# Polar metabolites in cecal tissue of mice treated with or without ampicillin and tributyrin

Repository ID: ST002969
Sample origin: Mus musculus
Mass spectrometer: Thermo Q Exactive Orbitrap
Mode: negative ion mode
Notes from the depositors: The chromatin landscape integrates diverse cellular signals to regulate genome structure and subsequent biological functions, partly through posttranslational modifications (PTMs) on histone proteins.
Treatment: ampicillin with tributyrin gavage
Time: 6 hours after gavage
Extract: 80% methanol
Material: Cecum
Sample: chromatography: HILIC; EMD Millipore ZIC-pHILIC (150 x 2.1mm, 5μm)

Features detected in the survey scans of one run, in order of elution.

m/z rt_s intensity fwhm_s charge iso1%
106.041 1325 2.0e5 10 - -
98.025 1325 9.0e4 83 - -
107.036 1325 7.5e4 6 - -
126.031 1329 1.3e5 60 - -
72.996 1339 6.9e4 28 - -
72.996 1351 5.5e4 6 - -
238.892 1353 4.9e4 22 - -
112.052 1355 1.3e5 26 - -
106.041 1357 2.6e5 8 - -
107.036 1357 6.9e4 8 - -
72.996 1363 6.8e4 26 - -
122.988 1368 7.6e4 50 - -
117.019 1370 4.6e4 334 - -
107.036 1370 4.3e4 8 - -
72.996 1378 6.5e4 32 - -
112.052 1386 1.2e5 22 - -
130.984 1388 9.9e4 195 - -
103.999 1396 8.9e4 87 - -
112.052 1398 1.2e5 78 - -
106.041 1400 1.8e5 30 - -
72.996 1400 6.8e4 16 - -
165.019 1402 1.5e5 451 - -
98.025 1408 9.6e4 8 - -
126.031 1420 1.3e5 44 - -
94.981 1424 9.9e4 157 - -
106.041 1432 1.2e5 12 - -
78.959 1436 1.2e5 34 - -
72.996 1442 7.2e4 24 - -
143.916 1450 6.7e4 221 - -
106.041 1452 1.7e5 26 - -
115.040 1456 8.4e4 215 - -
117.929 1458 8.0e4 189 - -
130.984 1460 1.1e5 78 - -
72.996 1462 6.7e4 26 - -
160.976 1464 9.3e4 410 - -
122.988 1470 1.1e5 83 - -
126.031 1476 1.3e5 66 - -
226.966 1476 1.2e5 400 - -
122.025 1478 1.0e5 123 - -
112.052 1480 1.2e5 30 - -
